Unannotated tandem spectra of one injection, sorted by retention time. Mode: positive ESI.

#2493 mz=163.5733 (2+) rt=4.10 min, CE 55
53.0394:70
56.9656:309
70.0659:128
79.0550:215
80.9458:274
91.0548:147
92.0264:80
95.0497:437
97.0081:104
98.9562:83
103.0548:62
105.0340:94
105.0451:76
107.0496:65
116.9666:999
117.9662:59
120.0814:106
121.9583:149
133.0287:743
134.0318:52
135.0443:871
136.0475:57
138.0571:65
139.9823:646
145.0648:61
161.0704:78
165.1386:75
180.9604:82

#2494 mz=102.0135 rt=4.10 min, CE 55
60.9873:111
78.9977:303
97.0081:999

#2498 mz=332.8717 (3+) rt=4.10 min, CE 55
81.0706:732
84.0814:620
86.0971:78
95.0610:143
95.0861:118
99.0446:572
101.0237:77
102.0919:363
112.0872:85
114.5656:421
115.0393:323
120.0578:747
123.1172:811
124.1203:76
126.0552:115
143.0943:418
145.0498:910
159.0654:578
178.0783:100
179.0857:634
202.1076:999
202.4348:102
203.1108:81
216.1233:699
227.1394:76
228.1232:126
277.1136:115
304.8678:96

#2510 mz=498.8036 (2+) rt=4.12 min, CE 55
77.5531:81
80.7909:78
81.0706:560
84.0814:999
99.0447:404
102.0919:398
114.5657:103
115.0395:431
115.9330:82
123.1171:740
124.1212:88
130.0656:122
145.0498:490
159.0652:769
163.0282:242
166.9818:86
184.1333:119
189.0439:164
202.1076:696
205.0689:229
207.0541:166
216.1235:610
228.1239:108
233.0698:262
242.1385:95
251.0804:103
265.0840:80
304.8667:179

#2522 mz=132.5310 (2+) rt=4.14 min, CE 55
51.0270:106
61.1503:102
68.6644:123
69.5964:100
71.4659:116
71.4726:117
71.4957:106
74.5388:106
74.7155:104
77.4152:100
77.6914:133
77.7546:96
78.9977:244
81.5761:116
82.9288:388
86.0971:915
97.0082:884
99.0038:497
104.9084:999
105.0704:185
120.0238:230
122.0197:705
123.9551:262
127.8105:115
150.9136:131
177.1485:106
204.5828:462
205.0878:106

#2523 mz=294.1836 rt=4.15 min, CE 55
102.0918:138
114.5658:130
120.0579:462
122.0548:156
123.1172:495
133.0082:137
143.0943:258
145.0497:595
159.0659:113
160.0549:369
174.9850:129
184.9697:65
190.0296:94
199.0551:119
202.0654:72
202.1078:999
203.1106:78
208.9847:66
211.4473:62
216.1231:253
227.1386:100
243.1285:147
253.0320:238
267.1028:69
269.1076:201
285.1126:543
288.5198:68
289.1328:112

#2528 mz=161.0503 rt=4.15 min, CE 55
56.9657:60
78.9977:41
91.0548:44
97.0082:154
114.9713:52
118.0654:41
120.0239:99
133.0078:45
138.0343:999
161.0504:148

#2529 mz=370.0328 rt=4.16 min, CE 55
133.0854:53
143.0943:300
145.0499:633
146.0529:45
159.0654:174
177.0232:42
184.1336:141
202.1076:999
203.1111:134
208.1886:64
216.1235:360
222.9613:47
227.1393:81
245.1492:46
284.1868:52
285.1821:90
301.0858:48
304.8705:44
324.2173:55

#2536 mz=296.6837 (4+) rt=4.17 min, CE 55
84.0815:299
84.9604:377
95.0859:122
99.0447:315
101.0242:159
102.0920:198
114.5656:163
120.0579:631
122.0548:214
123.1171:707
126.0554:115
130.0866:93
143.0943:229
145.0498:740
154.9076:109
166.0292:92
202.1075:999
216.1236:244
251.0969:122
267.0003:123
279.0921:184
283.0312:198
286.1155:216
299.0624:223
304.1267:159
323.7320:98
535.7991:100
802.6640:97

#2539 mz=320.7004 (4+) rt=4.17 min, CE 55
95.0860:76
99.0446:419
101.0238:78
102.0919:230
114.5655:199
115.0394:169
123.1172:640
124.1206:79
126.0553:95
143.0943:407
145.0498:724
156.1022:82
159.0655:379
180.0602:63
193.1340:79
202.1077:999
203.1107:77
208.0552:72
208.9552:77
216.1233:621
217.1270:66
227.1394:100
228.1233:89
245.1501:65
279.0917:81
287.1453:104
297.1030:349
339.1130:60

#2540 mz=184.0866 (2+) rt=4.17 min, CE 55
56.9657:543
70.0659:707
72.0451:185
84.9604:653
86.0971:870
91.0548:363
97.0083:181
98.0606:132
102.9707:151
105.0339:206
112.1125:239
114.0919:407
129.0519:139
133.0079:179
138.0574:397
138.0916:129
138.1281:532
140.1072:203
154.9079:154
155.0768:156
155.1180:261
159.0597:233
160.0523:364
168.0482:144
169.0575:285
174.9852:999
175.0547:296
206.4125:271

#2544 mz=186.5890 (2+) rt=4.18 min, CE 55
55.9353:219
56.9657:999
69.0708:186
70.0660:414
83.0862:150
86.0971:362
88.0222:528
90.9483:107
95.0317:102
97.0082:303
97.9922:100
103.5209:100
107.0261:96
110.0366:107
112.5262:98
124.0343:113
125.0031:159
128.0024:98
143.0600:173
152.0654:275
161.0707:457
163.5733:156
165.1389:682
170.0605:121
171.0437:97
172.5789:121
176.0139:187
225.0553:132

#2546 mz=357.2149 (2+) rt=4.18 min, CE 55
55.0188:117
58.0660:173
73.0292:282
81.0706:979
84.0815:918
91.0550:145
95.0861:109
99.0446:892
101.5539:109
102.0920:473
114.5656:573
115.0396:424
123.1172:680
124.1206:110
140.1436:138
143.0944:521
143.5959:121
145.0498:926
146.0531:120
159.0654:718
199.0553:169
202.1075:999
206.7371:194
216.1233:535
294.3330:105
304.8698:215
346.5208:106
685.8576:115

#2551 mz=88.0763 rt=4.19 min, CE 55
50.0259:5
61.0240:6
61.0292:11
64.8989:6
65.8977:5
65.9194:6
67.9525:8
70.0659:14
81.0149:6
88.0763:999

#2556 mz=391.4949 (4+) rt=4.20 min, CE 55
114.5657:154
115.0393:65
123.1171:487
126.0553:70
143.0943:203
145.0498:695
149.0235:567
156.1022:43
159.0653:341
184.1334:70
202.1077:999
203.1110:124
204.4892:86
204.5009:65
216.1234:379
217.1274:52
227.1390:52
228.1232:72
245.1497:51
284.1863:61
285.1811:113
304.8672:73
324.2178:62
1007.8219:40

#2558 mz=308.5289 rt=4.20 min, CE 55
135.6729:49
143.0943:344
145.0498:752
156.1017:56
159.0654:237
160.9343:55
165.1787:55
166.9709:77
169.8484:45
184.1333:54
194.9663:542
202.1077:999
203.1110:66
208.2892:92
208.2992:50
209.1288:54
216.1232:364
226.0656:76
227.1393:64
227.7485:50
244.6818:48
268.7902:56
277.8797:59
301.0149:51
302.5359:56
304.8709:70

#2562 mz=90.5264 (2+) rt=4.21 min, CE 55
56.9656:426
65.0393:108
67.5107:88
68.9529:999
72.9379:69
76.5158:122
87.0046:134
105.5365:43
113.9641:329
115.9644:62
131.9744:130
154.9902:50

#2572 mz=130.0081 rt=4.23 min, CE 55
60.9873:79
78.9977:257
97.0081:999
120.0239:245

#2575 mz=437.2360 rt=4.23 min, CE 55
60.9900:66
81.0706:107
84.0816:72
99.0446:71
114.9032:51
123.1168:69
202.1071:61
207.8142:77
229.7877:50
304.8803:61
437.2363:999

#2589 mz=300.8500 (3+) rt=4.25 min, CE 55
70.0658:181
72.0815:145
81.0706:624
84.0815:397
99.0446:299
102.0920:187
114.5656:173
120.0579:999
122.0548:231
123.1173:558
130.0653:189
143.0944:324
145.0498:800
159.0655:243
160.0552:224
175.0866:151
185.0707:188
188.0499:185
189.0535:207
202.1075:616
211.0871:246
216.1230:224
239.0821:166
244.9487:288
272.1263:188
272.9434:208
283.1076:178
304.8794:179

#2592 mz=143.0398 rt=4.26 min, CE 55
53.9271:111
68.0359:119
78.9978:329
84.9605:190
97.0082:894
120.0240:999
121.9212:98
138.0345:501
143.0399:111

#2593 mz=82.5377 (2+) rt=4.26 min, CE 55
55.0551:115
56.9657:580
62.0247:51
67.5107:114
71.0299:999
71.5303:88
72.0286:102
76.5160:86
79.0186:54
80.0351:291
80.9319:48
82.5378:276
88.0238:42
100.0249:280
118.0354:56
121.9584:69
130.9586:60
148.9691:82

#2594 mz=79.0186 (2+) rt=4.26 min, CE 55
56.9656:289
60.9873:44
67.5106:51
76.5159:104
95.0497:47
97.0082:999
120.0239:147

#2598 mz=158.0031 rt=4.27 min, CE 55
78.9977:407
97.0082:999
106.9924:403
120.0240:75
125.0028:549
130.0081:44
148.0187:40

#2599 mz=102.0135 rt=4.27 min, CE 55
60.9873:110
78.9977:319
97.0081:999

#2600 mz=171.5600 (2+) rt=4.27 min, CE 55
55.0551:121
56.9656:272
57.0344:98
67.0550:81
72.0452:501
78.9978:165
83.0862:168
84.9604:127
89.0716:342
91.0548:104
97.0082:999
107.9511:87
109.9591:93
120.0240:471
121.0080:156
121.9584:111
125.9612:92
130.0081:227
130.9666:118
138.0570:117
139.0183:151
143.0396:70
144.0810:339
148.0187:220
148.9691:125
148.9765:141
160.0521:133
203.8866:78

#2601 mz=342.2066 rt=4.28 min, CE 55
118.7573:56
123.1172:423
124.1206:57
126.0553:125
130.0652:55
139.0028:162
143.0944:358
143.5962:52
145.0497:860
146.0532:66
147.9700:59
157.0135:129
159.0655:401
162.0757:61
184.1334:76
190.9684:53
194.9664:315
202.1077:999
203.1112:125
204.0511:251
216.1237:480
227.1392:145
227.6103:56
229.1553:163
245.1496:72
289.1325:58
304.8717:188
324.2167:58

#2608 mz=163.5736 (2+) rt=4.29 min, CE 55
56.9656:514
70.0659:194
79.0550:211
80.9320:66
80.9457:231
91.0548:248
95.0497:530
97.0080:163
98.0604:62
98.9562:114
103.0547:141
105.0339:106
107.0496:62
109.0764:84
116.9666:951
117.9665:75
120.0811:290
121.0651:73
121.9583:138
133.0287:772
134.0321:62
135.0443:999
138.0571:118
139.9823:659
152.0648:99
161.0704:86
165.1389:126
180.9601:78

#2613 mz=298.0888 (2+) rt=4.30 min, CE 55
81.0706:338
84.0814:383
99.0447:238
123.1173:289
130.0656:214
144.0812:368
145.0499:316
154.9079:321
160.0551:708
169.0763:968
186.0348:534
188.0234:261
188.0500:999
198.9339:400
202.1079:344
203.9838:351
204.0455:223
210.0365:541
227.1339:347
232.0493:605
242.9603:957
254.0626:542
271.1234:558
276.0751:432
286.9863:672
304.8784:301
317.1302:476
331.0131:422

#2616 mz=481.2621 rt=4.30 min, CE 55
63.0853:28
70.0659:66
74.0580:19
87.9310:22
160.0551:103
211.2173:27
225.1177:63
227.0969:29
243.1288:48
271.1233:31
289.1345:50
306.1758:93
310.1707:56
334.1717:32
385.9276:25
389.2506:56
417.2447:122
435.2553:92
463.2497:82
481.2625:999

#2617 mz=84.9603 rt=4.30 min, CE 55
56.9656:979
71.9526:218
84.9604:999

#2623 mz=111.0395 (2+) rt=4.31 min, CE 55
53.7305:158
53.8445:217
56.9656:789
63.2159:181
65.7061:177
65.7233:195
68.2870:177
68.3794:182
68.9529:660
68.9830:270
69.0706:315
84.0451:164
86.9935:209
87.9941:246
93.0708:177
96.5314:301
98.0206:194
100.0250:663
103.0547:224
105.0037:999
105.5365:365
106.0046:365
107.0013:320
107.0260:622
107.6748:162
108.0393:190
128.0197:265
208.9282:347

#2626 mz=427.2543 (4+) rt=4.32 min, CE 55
123.1172:387
124.1204:85
126.0554:81
127.0869:90
128.1072:171
139.1234:156
143.0944:295
145.0498:878
159.0655:315
184.1338:70
202.1077:999
203.1114:104
215.1392:123
216.1235:458
227.1398:119
228.1238:141
285.1123:250
285.1812:90
303.1228:199
313.1073:90
324.2179:116
346.1498:141
374.7837:76
572.0995:84
996.2609:87
1001.7770:78
1131.2629:76
1342.9681:73

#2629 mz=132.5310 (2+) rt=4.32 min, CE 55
56.9656:159
65.6558:115
65.6929:120
68.4325:129
68.6914:118
71.1923:135
71.2563:115
74.2585:112
77.9161:120
82.9288:182
86.0971:767
97.0082:895
99.0037:377
104.9084:999
105.0702:318
117.0575:146
120.0237:133
122.0195:786
126.7568:109
138.7494:115
145.0355:118
146.7109:125
150.2626:143
150.9136:162
154.2776:112
171.7371:110
205.4608:215
205.4702:155

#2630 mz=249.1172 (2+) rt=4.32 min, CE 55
56.9656:250
97.0082:343
108.0560:142
119.0018:267
120.0241:122
125.0028:120
139.0517:291
145.0175:136
152.0596:122
161.0649:707
163.0279:903
174.0724:146
181.0452:350
183.0780:450
189.0435:419
199.0547:999
205.0909:470
205.3255:122
207.0544:953
209.0392:217
222.0707:165
227.0495:304
227.1041:423
233.0698:792
251.0802:414
277.0963:355
304.8818:125
321.1222:146

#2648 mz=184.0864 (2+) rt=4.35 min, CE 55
56.9656:601
70.0659:999
84.9604:564
86.0969:240
91.0549:480
102.9707:149
105.0339:203
109.0763:168
124.0415:175
127.0868:183
129.0520:348
129.5534:152
133.0079:198
137.0493:132
138.0572:772
138.1279:622
138.5589:259
140.5595:135
149.5651:212
155.1181:194
159.0596:131
160.0519:575
160.5540:282
169.0576:372
171.5600:205
174.9852:498
175.0547:246
199.1232:146

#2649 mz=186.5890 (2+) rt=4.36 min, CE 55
56.9656:999
69.0707:128
70.0659:313
83.0861:114
86.0971:217
88.0223:227
95.0315:81
97.0081:114
98.0605:97
103.5209:79
107.0260:85
109.0765:85
124.0339:86
132.0810:90
134.0546:79
143.0599:132
152.0652:343
154.0178:85
161.0705:356
163.5729:148
165.1389:507
166.1422:91
171.0442:80
172.0282:108
172.5785:204
176.0134:98
200.0594:103
225.0548:117

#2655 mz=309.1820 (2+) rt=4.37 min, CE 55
57.0708:71
58.0660:90
63.0005:81
67.0550:119
79.0550:117
80.0269:126
81.0706:702
82.0739:75
84.0814:460
95.0861:118
99.0446:446
101.0238:88
102.0918:314
114.5658:71
115.0395:141
120.0578:999
122.0548:116
123.1171:701
143.0942:148
145.0497:679
159.0656:272
194.9663:430
202.1076:731
203.7668:140
203.7780:84
216.1235:307
304.8616:82
304.8814:82

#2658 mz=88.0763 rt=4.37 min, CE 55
56.0335:5
59.0651:5
61.0293:13
70.0658:13
80.9401:6
80.9745:5
88.0763:999

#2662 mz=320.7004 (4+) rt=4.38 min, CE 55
95.0860:138
99.0446:365
102.0917:266
114.5657:299
115.0392:120
123.1171:671
125.0711:151
143.0942:305
145.0497:783
159.0652:338
165.1387:118
177.0222:148
193.1340:495
202.1076:999
208.0548:376
208.9552:646
216.1233:496
226.9656:190
251.1240:175
269.1352:238
277.0702:157
286.9873:151
287.1453:621
288.1469:134
292.9910:180
297.1029:148
297.1302:467
315.1399:117

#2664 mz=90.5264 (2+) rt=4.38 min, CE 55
56.9657:334
63.2583:47
65.0393:95
67.5105:64
68.9528:999
72.9379:98
76.5159:55
85.5210:41
87.0048:87
96.0098:44
96.5314:59
113.9641:301
115.9644:56
131.9746:164

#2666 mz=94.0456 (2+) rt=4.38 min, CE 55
60.6649:75
65.5574:76
67.0551:322
71.0301:106
77.0393:78
80.9320:90
82.4768:126
90.5313:143
90.6257:76
91.0017:530
91.0548:180
91.4820:197
92.0001:176
98.0910:76
100.0072:164
102.5099:195
104.7874:81
104.9084:171
121.9583:556
123.9552:170
130.9585:672
132.9553:139
139.9683:84
148.9691:999
150.9657:358
166.9800:83
171.9848:205
173.9817:75

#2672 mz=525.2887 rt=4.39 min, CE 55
70.0659:280
206.1099:89
218.1768:96
268.1293:78
304.8656:146
354.4083:77
487.3433:98
487.8897:100
501.2018:91
525.2889:999

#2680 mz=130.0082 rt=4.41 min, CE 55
60.9873:73
78.9977:270
97.0081:999
120.0239:233

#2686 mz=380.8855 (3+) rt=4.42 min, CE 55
81.0706:623
84.0814:521
95.0860:81
99.0446:600
101.0237:111
102.0918:267
114.5654:368
115.0396:170
123.1171:630
126.0555:107
130.0653:95
143.0943:184
145.0497:999
146.0532:120
159.0651:469
179.0856:134
184.1344:99
202.1075:798
203.1105:91
206.1033:85
216.1235:505
217.1270:81
285.1120:153
377.6935:78
440.1610:76
477.4197:77
739.6675:82
1041.7698:88

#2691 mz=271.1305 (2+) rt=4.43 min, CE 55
56.9657:116
70.0660:195
119.0021:164
139.0517:130
148.0189:176
155.9001:353
158.0396:301
160.0551:999
161.0647:289
163.0280:559
174.0726:137
174.9857:139
183.0787:263
189.0435:245
207.0543:597
207.5031:113
225.1185:180
227.1044:196
229.0768:118
233.0697:580
243.1288:157
249.1173:256
251.0808:251
253.0316:118
269.1077:227
277.0958:277
285.1128:133
321.1240:137

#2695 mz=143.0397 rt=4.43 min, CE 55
51.0781:96
60.9872:143
73.9654:96
77.0348:111
78.9978:291
84.9603:165
88.9318:87
91.9222:107
97.0082:953
116.0624:84
120.0241:999
121.0277:94
138.0345:568

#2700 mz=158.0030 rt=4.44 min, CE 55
78.9978:395
97.0082:999
106.9924:405
120.0239:76
125.0028:592
130.0082:46
148.0187:45

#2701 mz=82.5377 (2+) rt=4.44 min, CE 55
55.0551:101
56.9656:583
59.5220:53
62.0247:74
67.5107:146
71.0299:999
71.5303:83
72.0286:99
76.5159:66
79.0185:64
80.0350:331
80.5355:62
80.9320:65
81.0339:50
82.5378:237
91.5431:50
94.0457:54
100.0249:293
118.0354:59
121.9583:82
123.9551:43
130.9585:69
148.9691:143

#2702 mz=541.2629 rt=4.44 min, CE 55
55.0710:157
70.0660:371
101.9726:260
102.0522:190
150.1621:183
157.1919:201
163.0280:516
189.0442:252
202.8205:967
202.8323:394
206.7851:190
207.0547:813
233.0704:279
234.0748:194
304.8750:999
317.0699:225
401.0031:183
420.6900:219
509.5673:192

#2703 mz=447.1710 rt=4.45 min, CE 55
63.0596:465
70.0659:572
71.0207:601
84.0813:866
87.9111:363
87.9990:384
101.0916:398
121.9641:468
130.0653:493
145.0502:505
160.0546:511
186.0335:470
188.0502:861
231.0405:433
271.1235:528
279.0617:403
299.1179:652
317.1300:999
322.2408:456
376.1524:493
438.7566:429

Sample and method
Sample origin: Bacteroides fragilis
Acquired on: Thermo Q-Exactive HF
Run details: strain: ATCC 25285; method: Fmoc-derivatization-LC-HRMS; time: 24 h; material: microbial cells; treatment: 13C-labelled inulin tracer
Project: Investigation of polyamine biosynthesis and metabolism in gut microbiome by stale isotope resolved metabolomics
